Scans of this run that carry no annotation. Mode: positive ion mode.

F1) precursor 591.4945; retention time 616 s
- MAJOR (above 20% of base peak): 591.4941
- MODERATE (5-20%): 589.5237	216.9171	589.4257	175.0797	114.0733	390.8203

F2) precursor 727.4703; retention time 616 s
- MAJOR (above 20% of base peak): 591.4972	592.4951	685.4399
- MODERATE (5-20%): 686.4452	158.9617	685.3770	686.3552	593.4641	593.5188	591.3702

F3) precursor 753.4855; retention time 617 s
- MAJOR (above 20% of base peak): 617.5141	618.5110
- MODERATE (5-20%): 619.5160	158.9676
- MINOR (below 5%): 617.3690

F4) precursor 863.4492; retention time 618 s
- MAJOR (above 20% of base peak): 226.9487	158.9645	860.5447	859.5346
- MODERATE (5-20%): 860.4954	861.5309	740.5730	291.0836
- MINOR (below 5%): 270.9660	134.9969

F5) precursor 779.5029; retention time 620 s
- MAJOR (above 20% of base peak): 643.5209	644.5287
- MODERATE (5-20%): 226.9485	645.5396	158.9630	200.9474	646.5297	644.4136	776.5801	312.0372

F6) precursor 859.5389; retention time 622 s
- MAJOR (above 20% of base peak): 859.5411	226.9526	158.9614
- MODERATE (5-20%): 216.9233	135.0029	294.9362	142.9294
- MINOR (below 5%): 617.5323	740.5754	219.2137

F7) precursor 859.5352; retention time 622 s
- MAJOR (above 20% of base peak): 859.5310	226.9494	158.9641
- MODERATE (5-20%): 857.5263	270.9766	226.8966	239.0908	218.9073
- MINOR (below 5%): 739.6047	740.5732

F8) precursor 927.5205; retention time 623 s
- MAJOR (above 20% of base peak): 226.9534	859.5344	860.5286	158.9600
- MODERATE (5-20%): 861.5212	861.5668	362.9153	857.5311	862.5291	294.9377

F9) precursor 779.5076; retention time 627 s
- MAJOR (above 20% of base peak): 643.5317	644.5295
- MODERATE (5-20%): 226.9483	200.9496	158.9690	336.9312	645.5364	283.2649	644.4637	216.9214

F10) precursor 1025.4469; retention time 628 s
- MAJOR (above 20% of base peak): 226.9507	158.9634
- MODERATE (5-20%): 294.9349	362.9279
- MINOR (below 5%): 200.9393	270.9614	303.0002	430.9183	243.9397	437.1617

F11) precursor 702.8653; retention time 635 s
- MAJOR (above 20% of base peak): 226.9498	158.9660
- MODERATE (5-20%): 227.9538	632.5294	294.9401	184.0717	362.9129
- MINOR (below 5%): 134.9977	633.5101

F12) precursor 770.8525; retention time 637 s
- MAJOR (above 20% of base peak): 226.9512
- MODERATE (5-20%): 158.9656	362.9176	294.9375	631.5225	430.9075
- MINOR (below 5%): 227.9529	135.0009	216.9258	632.5381

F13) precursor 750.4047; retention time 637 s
- MAJOR (above 20% of base peak): 709.3815	710.3859	711.3798
- MODERATE (5-20%): 712.3809	226.9501	709.2417	711.2921	617.5141	270.9850	750.4124

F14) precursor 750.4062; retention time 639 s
- MAJOR (above 20% of base peak): 709.3789	711.3782	710.3878
- MODERATE (5-20%): 226.9507	712.3687	711.3074	750.4062	270.9807	135.0035	200.9520

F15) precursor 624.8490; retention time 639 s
- MAJOR (above 20% of base peak): 622.0280	226.9511	623.0303	539.9966	216.9216
- MODERATE (5-20%): 158.9634	362.3027	477.9892	621.9402	200.9512

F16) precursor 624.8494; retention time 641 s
- MAJOR (above 20% of base peak): 622.0264	226.9514	540.0077
- MODERATE (5-20%): 216.9224	621.9600	623.0139	158.9632	362.2976	218.9169
- MINOR (below 5%): 621.8619

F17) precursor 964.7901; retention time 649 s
- MAJOR (above 20% of base peak): 226.9529	420.8824
- MODERATE (5-20%): 216.9242	362.9273	270.9775	158.9603	354.8908	200.9506	134.9988	624.8510

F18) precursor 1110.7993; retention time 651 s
- MAJOR (above 20% of base peak): 226.9527	430.9172	362.9245	566.8871	498.8908
- MODERATE (5-20%): 158.9629	226.9182	294.9339	430.8568	634.8766

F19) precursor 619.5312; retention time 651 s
- MAJOR (above 20% of base peak): 539.9989	619.5225	558.0086	475.9964	226.9579	135.0033	617.5353	353.9511	252.2736	455.9813

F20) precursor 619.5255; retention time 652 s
- MAJOR (above 20% of base peak): 540.0028	477.9808	558.0052	393.9833	476.0019	413.9720	415.9527	393.9437	539.9273	226.9452

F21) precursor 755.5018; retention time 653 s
- MAJOR (above 20% of base peak): 619.5254	620.5325
- MODERATE (5-20%): 621.5402	688.6374	158.9653	621.4754	270.9744	712.3494	226.9542	200.9469

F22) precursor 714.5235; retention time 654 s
- MAJOR (above 20% of base peak): 645.5391	646.5427
- MODERATE (5-20%): 714.5213	647.5344	226.9509
- MINOR (below 5%): 648.5467

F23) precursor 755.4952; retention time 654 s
- MAJOR (above 20% of base peak): 619.5200	620.5261	621.5228
- MODERATE (5-20%): 226.9502	711.3754	134.9958	753.6204	158.9670	688.6155
- MINOR (below 5%): 620.4087

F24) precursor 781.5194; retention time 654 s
- MAJOR (above 20% of base peak): 645.5402	646.5372
- MODERATE (5-20%): 646.4925	226.9444	647.5446	158.9563	647.4866	270.9799	307.9642	356.0290

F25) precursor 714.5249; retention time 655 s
- MAJOR (above 20% of base peak): 645.5430	646.5453
- MODERATE (5-20%): 714.5220	647.5491
- MINOR (below 5%): 226.9411

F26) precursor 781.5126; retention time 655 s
- MAJOR (above 20% of base peak): 645.5380	646.5391	645.4601
- MODERATE (5-20%): 226.9507	646.4704	135.0021	648.5337	645.3555	158.9648	646.3898

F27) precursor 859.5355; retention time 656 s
- MAJOR (above 20% of base peak): 859.5350	226.9507	158.9624
- MODERATE (5-20%): 270.9697	142.9399	312.9671	857.6812	176.0675	227.9482	312.9472

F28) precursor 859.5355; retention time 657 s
- MAJOR (above 20% of base peak): 859.5380	226.9499
- MODERATE (5-20%): 270.9805	243.9433	362.9228	200.9505	135.0020	202.1187	268.9594	158.9619

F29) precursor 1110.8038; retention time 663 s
- MAJOR (above 20% of base peak): 226.9530	430.9165	362.9203
- MODERATE (5-20%): 498.9143	566.8951	431.9114	158.9670	294.9381	702.8560	216.9232

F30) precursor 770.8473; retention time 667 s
- MAJOR (above 20% of base peak): 226.9498
- MODERATE (5-20%): 362.9240	158.9623	294.9402	430.9182
- MINOR (below 5%): 227.9566

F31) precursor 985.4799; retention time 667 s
- MAJOR (above 20% of base peak): 226.9495	158.9660
- MODERATE (5-20%): 362.9273	227.9527	226.8877	294.9369	336.9245	646.5439
- MINOR (below 5%): 982.6981	645.5328

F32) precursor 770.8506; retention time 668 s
- MAJOR (above 20% of base peak): 226.9501
- MODERATE (5-20%): 362.9211	158.9607	294.9417
- MINOR (below 5%): 430.9095

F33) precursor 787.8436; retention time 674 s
- MAJOR (above 20% of base peak): 226.9529
- MODERATE (5-20%): 270.9776	135.0047	447.9057	158.9662	243.9273	243.9522	174.9606	379.9189	244.9664

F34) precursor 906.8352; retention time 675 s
- MAJOR (above 20% of base peak): 226.9503	362.9244	430.9113
- MODERATE (5-20%): 294.9366	498.9001	227.9537
- MINOR (below 5%): 158.9607	200.9545	566.8987

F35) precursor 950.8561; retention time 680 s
- MAJOR (above 20% of base peak): 226.9525	270.9743	472.8994
- MODERATE (5-20%): 474.9452	200.9518	158.9597	406.9557	362.9037	336.9254	270.9293

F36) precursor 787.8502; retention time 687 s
- MAJOR (above 20% of base peak): 226.9512
- MODERATE (5-20%): 200.9462	158.9628	243.9344	244.9801	311.9345	380.9509	362.9244	175.0326	270.9850

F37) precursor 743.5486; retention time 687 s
- MAJOR (above 20% of base peak): 270.9741	200.9531	226.9519	336.9334	135.0038
- MODERATE (5-20%): 404.9056	362.9330	472.9120	674.6135	173.1606

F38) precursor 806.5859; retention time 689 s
- MAJOR (above 20% of base peak): 670.6083	226.9523	671.6150
- MODERATE (5-20%): 672.6260	158.9648	265.9601	294.9417	670.5197	162.0452	228.9593

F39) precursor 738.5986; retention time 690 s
- MAJOR (above 20% of base peak): 670.6085	226.9502	671.6161
- MODERATE (5-20%): 270.9740	672.6103	135.0014	735.5975	158.9582	336.9361	671.4570

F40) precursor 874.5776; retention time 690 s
- MAJOR (above 20% of base peak): 226.9513	158.9651
- MODERATE (5-20%): 362.9313	270.9692	670.5799	228.9459	200.9520	430.9127	243.9323	328.9194

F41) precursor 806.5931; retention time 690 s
- MAJOR (above 20% of base peak): 670.6063	226.9526	671.6167	158.9632
- MODERATE (5-20%): 294.9375	135.0025	672.5977	362.9247	244.9799	270.9601

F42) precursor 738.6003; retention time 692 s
- MAJOR (above 20% of base peak): 670.6090	226.9458	671.6154	671.5744
- MODERATE (5-20%): 362.9296	671.5342	672.6014	670.4994	270.9780	135.0087

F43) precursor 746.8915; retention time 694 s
- MAJOR (above 20% of base peak): 270.9741	200.9511	135.0035	226.9504	336.9255
- MODERATE (5-20%): 744.5304	743.5295	134.9688	226.9214	744.0441

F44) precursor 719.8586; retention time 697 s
- MAJOR (above 20% of base peak): 226.9494	243.9403	158.9651
- MODERATE (5-20%): 312.0339	270.9708	244.9714	135.0001	176.0662	315.0036	227.9527

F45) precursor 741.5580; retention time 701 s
- MAJOR (above 20% of base peak): 673.5709	674.5662	200.9542	226.9514
- MODERATE (5-20%): 670.5912	301.2096	675.5756	671.6116	336.9151	134.9971

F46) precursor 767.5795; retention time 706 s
- MAJOR (above 20% of base peak): 226.9510
- MODERATE (5-20%): 362.9240	294.9350	699.5941	158.9670	430.9182	700.6024	699.5057
- MINOR (below 5%): 701.5889

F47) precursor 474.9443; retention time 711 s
- MAJOR (above 20% of base peak): 134.9986	472.4937
- MODERATE (5-20%): 472.4555	200.9501	270.9740	202.9881	158.9602	205.0450	268.0897

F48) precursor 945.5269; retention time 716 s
- MAJOR (above 20% of base peak): 226.9506	158.9624
- MODERATE (5-20%): 200.9475	336.9190	472.9115	270.9737	243.9394	362.9210	294.9314	401.9289

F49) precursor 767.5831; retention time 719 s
- MAJOR (above 20% of base peak): 226.9505	158.9646
- MODERATE (5-20%): 362.9279	430.9222	699.5900	294.9427	227.9565
- MINOR (below 5%): 700.5970	200.9564	135.0063

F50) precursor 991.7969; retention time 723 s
- MAJOR (above 20% of base peak): 226.9490	430.9201	362.9232	447.9066
- MODERATE (5-20%): 270.9820	379.9275	243.9374	158.9662	294.9326	362.8663

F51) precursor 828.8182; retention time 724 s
- MAJOR (above 20% of base peak): 226.9518	216.9234	158.9674
- MODERATE (5-20%): 200.9520	294.9373	352.9019	430.9101	270.9775	352.8695	362.9280

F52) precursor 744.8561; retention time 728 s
- MAJOR (above 20% of base peak): 200.9513	336.9261	270.9761	226.9472
- MODERATE (5-20%): 404.9073	158.9599	218.9132	593.2714	243.9368	135.0038

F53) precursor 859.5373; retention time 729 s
- MAJOR (above 20% of base peak): 859.5432	226.9499	857.5182
- MODERATE (5-20%): 216.9229	200.9519	158.9642	575.2706	666.4689	362.9194	216.8929

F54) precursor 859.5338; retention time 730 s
- MAJOR (above 20% of base peak): 859.5337
- MODERATE (5-20%): 226.9527	857.5154	666.4677	142.9376	158.9625	200.9482
- MINOR (below 5%): 739.5869	216.9188	857.4303

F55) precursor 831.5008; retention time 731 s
- MAJOR (above 20% of base peak): 831.4990	226.9494	184.0735
- MODERATE (5-20%): 158.9609	352.9023	216.9332	200.9492	420.8787	354.9041	218.9147

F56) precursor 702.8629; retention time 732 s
- MAJOR (above 20% of base peak): 184.0725	226.9514	158.9654
- MODERATE (5-20%): 362.9298
- MINOR (below 5%): 294.9395	185.0735	430.9193	227.9562

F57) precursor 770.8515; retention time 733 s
- MAJOR (above 20% of base peak): 226.9500
- MODERATE (5-20%): 362.9263	158.9624	430.9060	294.9373

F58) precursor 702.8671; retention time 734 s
- MAJOR (above 20% of base peak): 226.9499	184.0717	158.9630
- MODERATE (5-20%): 362.9261
- MINOR (below 5%): 430.9107	294.9405	227.9542

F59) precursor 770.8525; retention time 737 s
- MAJOR (above 20% of base peak): 226.9502
- MODERATE (5-20%): 362.9264	158.9588	430.9108
- MINOR (below 5%): 294.9232	227.9510	200.9419

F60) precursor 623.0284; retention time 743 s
- MAJOR (above 20% of base peak): 623.0306	540.0035	477.9883	558.0168	393.9668	475.9947	331.9461
- MODERATE (5-20%): 455.9781	541.0038	415.9707

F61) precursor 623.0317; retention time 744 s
- MAJOR (above 20% of base peak): 540.0057	623.0305	477.9869	558.0139	393.9664	475.9986	415.9714
- MODERATE (5-20%): 455.9865	351.9622	541.0078

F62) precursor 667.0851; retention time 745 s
- MAJOR (above 20% of base peak): 622.0269
- MODERATE (5-20%): 539.9865	623.0442	624.0463	477.9883	339.2860
- MINOR (below 5%): 381.8477	288.9187	600.7804	224.9238

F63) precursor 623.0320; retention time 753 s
- MAJOR (above 20% of base peak): 540.0084	623.0318	477.9917	558.0182	393.9715	475.9977	455.9846
- MODERATE (5-20%): 413.9785	541.0081	415.9687

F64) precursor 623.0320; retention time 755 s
- MAJOR (above 20% of base peak): 540.0046	623.0314	477.9867	558.0181	393.9701	475.9927
- MODERATE (5-20%): 413.9789	455.9857	415.9655	331.9539

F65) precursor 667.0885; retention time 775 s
- MAJOR (above 20% of base peak): 622.0325
- MODERATE (5-20%): 623.0342	539.9949	478.0063	266.9384	621.9051
- MINOR (below 5%): 264.9461	492.4425	622.9868	455.9969

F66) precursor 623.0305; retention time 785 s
- MAJOR (above 20% of base peak): 623.0322	540.0045	477.9901	558.0188	475.9959	455.9859	393.9694
- MODERATE (5-20%): 413.9749	415.9728	331.9499

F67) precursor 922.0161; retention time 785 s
- MAJOR (above 20% of base peak): 922.0197
- MODERATE (5-20%): 301.1433	677.9836
- MINOR (below 5%): 666.1981	592.7339

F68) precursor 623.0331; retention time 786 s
- MAJOR (above 20% of base peak): 540.0051	623.0311	477.9897	558.0149	393.9712	475.9936	455.9838
- MODERATE (5-20%): 413.9745	415.9750	541.0066

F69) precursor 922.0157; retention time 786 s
- MAJOR (above 20% of base peak): 922.0146
- MINOR (below 5%): 301.1240

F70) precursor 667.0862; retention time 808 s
- MAJOR (above 20% of base peak): 622.0317
- MODERATE (5-20%): 623.0058	621.9462	539.9880
- MINOR (below 5%): 558.0162	621.8687

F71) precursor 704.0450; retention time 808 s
- MAJOR (above 20% of base peak): 644.0080	643.9489
- MODERATE (5-20%): 602.0588	645.0051	582.0311	509.9327

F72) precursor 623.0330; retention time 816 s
- MAJOR (above 20% of base peak): 540.0076	623.0344	477.9905	558.0161	393.9713
- MODERATE (5-20%): 475.9914	455.9882	415.9720	331.9539	541.0136

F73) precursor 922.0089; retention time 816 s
- MAJOR (above 20% of base peak): 922.0122
- MODERATE (5-20%): 301.1351
- MINOR (below 5%): 181.0526

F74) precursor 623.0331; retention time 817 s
- MAJOR (above 20% of base peak): 540.0054	623.0303	477.9892	558.0159	475.9950	393.9693
- MODERATE (5-20%): 455.9912	541.0036	413.9763	415.9706

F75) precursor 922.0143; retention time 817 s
- MAJOR (above 20% of base peak): 922.0111
- MODERATE (5-20%): 790.0017
- MINOR (below 5%): 415.9284	784.2081	700.5952

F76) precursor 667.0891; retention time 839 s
- MAJOR (above 20% of base peak): 622.0234
- MODERATE (5-20%): 623.0326	621.9120	622.9656	539.9780	558.0283
- MINOR (below 5%): 624.0209	623.0860	414.9310

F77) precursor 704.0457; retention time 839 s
- MAJOR (above 20% of base peak): 644.0110	645.0034
- MODERATE (5-20%): 602.0219	646.0218	643.9069	601.9874	644.9579	643.8702	405.9638	168.0014

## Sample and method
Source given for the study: animalia
Mass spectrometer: maXis
Preparation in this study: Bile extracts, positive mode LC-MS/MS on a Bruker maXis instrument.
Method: positive mode LC-MS/MS, maXis
Material: bile
Title: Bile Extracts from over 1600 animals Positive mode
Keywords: Bile Acids, Animals, Bile Salts
